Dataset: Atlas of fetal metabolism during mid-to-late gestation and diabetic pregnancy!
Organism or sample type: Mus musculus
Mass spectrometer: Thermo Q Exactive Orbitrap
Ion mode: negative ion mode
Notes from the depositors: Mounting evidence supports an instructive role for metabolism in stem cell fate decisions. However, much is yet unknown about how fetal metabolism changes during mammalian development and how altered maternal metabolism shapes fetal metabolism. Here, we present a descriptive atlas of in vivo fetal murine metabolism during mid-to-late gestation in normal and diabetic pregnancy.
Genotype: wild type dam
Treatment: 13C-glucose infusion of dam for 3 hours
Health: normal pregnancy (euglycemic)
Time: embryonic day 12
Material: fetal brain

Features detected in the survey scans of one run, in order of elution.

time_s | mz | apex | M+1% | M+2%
656 | 366.9877 | 1.7e4 | - | -
656 | 261.4712 | 1.6e4 | - | -
656 | 332.9577 | 1.2e4 | - | -
659 | 264.9731 | 1.1e5 | 23 | -
659 | 191.0485 | 9.6e4 | - | -
659 | 260.4730 | 9.3e4 | 28 | -
659 | 402.0078 | 7.7e4 | - | -
659 | 139.0128 | 7.0e4 | - | -
659 | 183.0022 | 6.8e4 | - | -
659 | 525.9219 | 5.0e4 | 31 | -
659 | 360.9680 | 4.7e4 | 31 | 23
659 | 252.4667 | 4.2e4 | - | -
659 | 521.9527 | 3.4e4 | - | -
659 | 300.4558 | 3.2e4 | - | -
659 | 190.9823 | 2.8e4 | - | -
659 | 272.9707 | 2.7e4 | - | -
659 | 192.0514 | 2.4e4 | - | -
659 | 601.9156 | 2.3e4 | - | -
659 | 244.0442 | 2.1e4 | - | -
659 | 486.9897 | 1.9e4 | - | -
659 | 492.9579 | 1.8e4 | - | -
659 | 128.0696 | 1.7e4 | - | -
659 | 363.9782 | 1.2e4 | - | -
659 | 537.9302 | 1.1e4 | - | -
659 | 263.0392 | 1.1e4 | - | -
662 | 402.0528 | 6.1e4 | - | -
662 | 130.0308 | 2.6e4 | - | -
662 | 299.4611 | 1.5e4 | - | -
662 | 458.9441 | 1.1e4 | - | -
662 | 547.9053 | 1.0e4 | - | -
666 | 304.0587 | 1.4e5 | - | -
666 | 326.0579 | 6.6e4 | - | -
666 | 286.0659 | 6.5e4 | - | -
666 | 189.1228 | 2.5e4 | - | -
666 | 348.0398 | 2.1e4 | - | -
666 | 248.0214 | 1.8e4 | - | -
669 | 238.9086 | 1.4e4 | - | -
669 | 370.0176 | 1.4e4 | - | -
669 | 462.0629 | 1.2e4 | - | -
669 | 228.2029 | 1.0e4 | - | -
673 | 131.0805 | 1.4e5 | 6 | -
673 | 422.0843 | 1.0e5 | 23 | -
673 | 182.9791 | 3.0e4 | - | -
673 | 251.0393 | 2.3e4 | - | -
673 | 189.0712 | 1.8e4 | - | -
673 | 368.9964 | 1.5e4 | - | -
673 | 171.0729 | 1.4e4 | - | -
676 | 117.0173 | 1.3e5 | 8 | -
676 | 247.9615 | 1.1e5 | - | -
676 | 182.9363 | 6.9e4 | - | -
676 | 182.9862 | 6.1e4 | - | -
676 | 116.9809 | 4.5e4 | - | -
676 | 149.9845 | 4.2e4 | - | -
676 | 161.0069 | 3.4e4 | - | -
676 | 464.0939 | 2.4e4 | - | -
676 | 386.0306 | 1.5e4 | - | -
676 | 305.0456 | 1.1e4 | - | -
680 | 158.9419 | 6.9e4 | - | -
680 | 124.0053 | 4.4e4 | - | -
680 | 216.9264 | 3.3e4 | - | -
680 | 269.9437 | 2.4e4 | - | -
680 | 260.8903 | 1.2e4 | - | -
680 | 198.9155 | 9.4e3 | - | -
683 | 238.8680 | 1.9e5 | - | -
683 | 237.8691 | 1.8e5 | - | -
683 | 234.8701 | 1.6e5 | - | -
683 | 242.8708 | 1.1e5 | - | -
683 | 236.8684 | 1.0e5 | - | -
683 | 239.8693 | 9.7e4 | - | -
683 | 162.8912 | 6.1e4 | - | -
683 | 160.8905 | 4.1e4 | - | -
683 | 159.8918 | 3.9e4 | - | -
683 | 176.9400 | 3.9e4 | - | -
683 | 156.8927 | 3.7e4 | - | -
683 | 136.9600 | 3.6e4 | - | -
683 | 318.8456 | 3.5e4 | - | -
683 | 316.8449 | 2.7e4 | - | -
683 | 164.8933 | 2.5e4 | - | -
683 | 158.8910 | 2.2e4 | - | -
683 | 161.8919 | 2.1e4 | - | -
683 | 315.8459 | 2.1e4 | - | -
683 | 312.8469 | 1.9e4 | - | -
683 | 197.0072 | 1.7e4 | - | -
683 | 314.8452 | 1.5e4 | - | -
683 | 241.8681 | 1.3e4 | - | -
683 | 167.9422 | 1.3e4 | - | -
683 | 72.9679 | 1.2e4 | - | -
683 | 160.0229 | 9.6e3 | - | -
686 | 286.0110 | 2.7e4 | - | -
686 | 302.0494 | 2.4e4 | - | -
686 | 196.9266 | 2.3e4 | - | -
686 | 411.0866 | 1.6e4 | - | -
686 | 317.8457 | 1.5e4 | - | -
686 | 163.9970 | 1.3e4 | - | -
686 | 297.1506 | 1.2e4 | - | -
686 | 320.8481 | 1.1e4 | - | -
694 | 585.0425 | 9.1e4 | - | -
694 | 218.0286 | 8.0e4 | - | -
694 | 582.0323 | 6.8e4 | 45 | -
694 | 601.0055 | 6.0e4 | - | -
